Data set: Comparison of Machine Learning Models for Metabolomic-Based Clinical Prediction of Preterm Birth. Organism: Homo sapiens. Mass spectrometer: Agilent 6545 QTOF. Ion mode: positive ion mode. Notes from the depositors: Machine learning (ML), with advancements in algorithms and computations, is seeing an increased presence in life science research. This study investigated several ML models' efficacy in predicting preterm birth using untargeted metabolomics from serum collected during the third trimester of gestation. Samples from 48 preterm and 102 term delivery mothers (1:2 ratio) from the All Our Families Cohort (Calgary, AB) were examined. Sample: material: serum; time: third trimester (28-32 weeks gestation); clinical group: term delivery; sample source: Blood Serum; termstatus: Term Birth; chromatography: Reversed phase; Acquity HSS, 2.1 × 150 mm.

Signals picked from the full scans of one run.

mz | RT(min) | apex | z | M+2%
315.135 | 8.41 | 7.4e2 | - | -
531.218 | 8.42 | 3.8e3 | 1 | -
169.086 | 8.42 | 9.6e2 | - | -
355.680 | 8.42 | 8.6e2 | 2 | -
294.608 | 8.42 | 7.6e2 | 2 | -
192.072 | 8.42 | 7.5e2 | - | -
269.171 | 8.42 | 4.2e3 | 1 | -
549.359 | 8.42 | 3.5e3 | - | -
242.069 | 8.42 | 2.3e3 | 2 | -
137.523 | 8.42 | 1.8e3 | - | -
121.028 | 8.42 | 1.5e3 | - | -
463.231 | 8.42 | 1.4e3 | 1 | -
455.223 | 8.42 | 6.9e2 | - | -
467.166 | 8.43 | 4.2e3 | 1 | -
307.048 | 8.43 | 3.7e3 | 1 | -
172.052 | 8.43 | 1.2e3 | - | -
324.037 | 8.43 | 1.1e3 | - | -
181.038 | 8.43 | 7.3e2 | - | -
340.023 | 8.43 | 7.2e2 | - | -
93.989 | 8.43 | 1.2e3 | - | -
432.268 | 8.43 | 9.3e2 | - | -
360.177 | 8.43 | 9.1e2 | - | -
114.502 | 8.44 | 1.6e3 | - | -
267.135 | 8.44 | 1.2e3 | - | -
550.362 | 8.44 | 8.6e2 | - | -
209.117 | 8.44 | 1.2e3 | - | -
251.127 | 8.45 | 2.1e3 | 1 | -
301.177 | 8.45 | 8.1e2 | - | -
379.207 | 8.45 | 2.1e3 | 1 | -
275.088 | 8.45 | 1.1e3 | - | -
174.560 | 8.45 | 8.8e2 | - | -
349.161 | 8.46 | 1.1e3 | - | -
437.192 | 8.47 | 3.6e3 | 1 | -
506.336 | 8.47 | 9.6e2 | - | -
313.176 | 8.48 | 1.9e3 | 1 | -
439.229 | 8.48 | 1.1e3 | 1 | -
142.976 | 8.49 | 1.3e3 | - | -
505.276 | 8.49 | 1.0e3 | 1 | -
505.333 | 8.49 | 4.6e3 | - | -
410.254 | 8.49 | 6.4e2 | - | -
